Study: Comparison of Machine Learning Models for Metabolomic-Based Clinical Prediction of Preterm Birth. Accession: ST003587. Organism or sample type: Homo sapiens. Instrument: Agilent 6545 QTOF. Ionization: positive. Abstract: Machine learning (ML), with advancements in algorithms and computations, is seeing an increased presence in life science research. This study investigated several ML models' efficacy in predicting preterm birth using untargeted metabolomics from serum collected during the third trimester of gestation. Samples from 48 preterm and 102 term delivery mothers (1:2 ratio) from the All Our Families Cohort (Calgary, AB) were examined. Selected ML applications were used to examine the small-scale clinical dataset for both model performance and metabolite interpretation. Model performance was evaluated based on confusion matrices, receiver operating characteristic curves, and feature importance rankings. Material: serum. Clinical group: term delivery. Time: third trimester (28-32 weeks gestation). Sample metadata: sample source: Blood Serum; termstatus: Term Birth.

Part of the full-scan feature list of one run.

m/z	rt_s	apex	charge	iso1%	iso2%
185.078	170	2.0e3	-	-	-
147.053	170	1.3e3	-	-	-
216.123	170	1.0e3	-	-	-
307.162	170	8.2e2	-	-	-
263.080	170	5.3e2	-	-	-
299.159	170	9.9e2	-	-	-
320.157	171	8.5e2	-	-	-
218.175	171	7.5e2	-	-	-
281.116	171	4.7e2	-	-	-
207.088	172	1.8e3	-	-	-
81.521	172	1.5e3	-	-	-
221.090	172	6.8e2	-	-	-
229.069	172	3.1e3	1	13	-
171.063	172	3.1e3	-	-	-
224.090	172	1.3e3	-	-	-
215.089	172	7.0e2	-	-	-
217.087	173	9.7e2	-	-	-
130.065	173	5.2e2	-	-	-
211.094	173	2.6e3	-	-	-
167.068	173	2.3e3	-	-	-
123.092	173	8.8e2	-	-	-
212.128	174	1.0e3	-	-	-
90.976	174	4.8e2	-	-	-
319.138	174	1.1e3	-	-	-
244.154	174	9.5e2	-	-	-
247.105	174	5.5e2	-	-	-
229.104	175	3.1e3	-	-	-
302.147	175	9.9e2	-	-	-
555.275	176	5.0e2	-	-	-
305.065	176	4.8e2	-	-	-
259.075	176	4.7e2	-	-	-
194.079	176	1.0e3	-	-	-
198.074	176	7.4e2	-	-	-
102.092	176	2.8e3	-	-	-
209.079	176	1.1e3	-	-	-
172.133	176	6.2e2	-	-	-
126.091	176	5.8e2	-	-	-
133.051	177	4.8e2	-	-	-
117.039	177	2.0e3	-	-	-
219.054	177	2.0e3	-	-	-
164.069	177	1.5e3	-	-	-
87.028	177	7.4e2	-	-	-
107.542	177	6.8e2	-	-	-
290.158	177	6.3e2	-	-	-
279.074	177	1.9e3	-	-	-
223.094	178	5.0e2	-	-	-
181.047	178	2.1e3	-	-	-
155.068	178	1.0e3	-	-	-
108.081	178	7.7e2	-	-	-
125.107	178	2.7e3	-	-	-
116.070	178	1.8e3	-	-	-
264.614	178	1.3e3	2	38	-
220.117	178	7.4e2	-	-	-
188.032	178	5.2e2	-	-	-
273.094	179	7.1e2	-	-	-
228.120	179	2.3e3	-	-	-
242.099	179	1.2e3	-	-	-
143.070	179	5.3e2	-	-	-
266.125	180	5.8e2	-	-	-
231.084	180	2.5e3	-	-	-
167.013	180	5.0e2	-	-	-
245.099	181	3.0e3	1	13	-
180.063	181	1.7e3	-	-	-
305.120	181	1.2e3	-	-	-
437.311	181	8.8e2	-	-	-
207.024	181	6.4e2	-	-	-
147.031	181	1.5e3	-	-	-
121.521	182	6.0e2	-	-	-
361.172	182	5.3e2	-	-	-
226.105	182	2.1e3	-	-	-
289.125	182	8.0e2	-	-	-
231.120	182	9.5e2	-	-	-
211.144	182	5.4e2	-	-	-
173.078	183	1.7e3	-	-	-
339.190	183	6.0e2	-	-	-
210.074	183	4.8e2	-	-	-
167.068	183	1.8e3	-	-	-
170.081	183	1.7e3	-	-	-
201.073	184	1.6e3	-	-	-
238.106	184	8.2e2	-	-	-
183.073	184	1.6e3	-	-	-
257.099	184	1.4e3	-	-	-
176.073	184	1.4e3	-	-	-
257.149	184	1.2e3	-	-	-
192.063	184	9.5e2	-	-	-
182.079	184	9.0e2	-	-	-
279.132	184	8.0e2	-	-	-
186.956	184	6.6e2	-	-	-
229.068	185	2.3e3	-	-	-
181.072	185	1.7e3	-	-	-
215.089	185	7.2e2	-	-	-
431.225	185	1.9e3	1	23	-
239.089	185	1.3e3	-	-	-
376.232	185	1.5e3	1	24	-
190.048	185	8.2e2	-	-	-
169.097	186	1.3e3	-	-	-
195.063	186	7.5e2	-	-	-
259.115	186	6.6e2	-	-	-
144.102	186	6.5e2	-	-	-
244.190	187	4.8e2	-	-	-
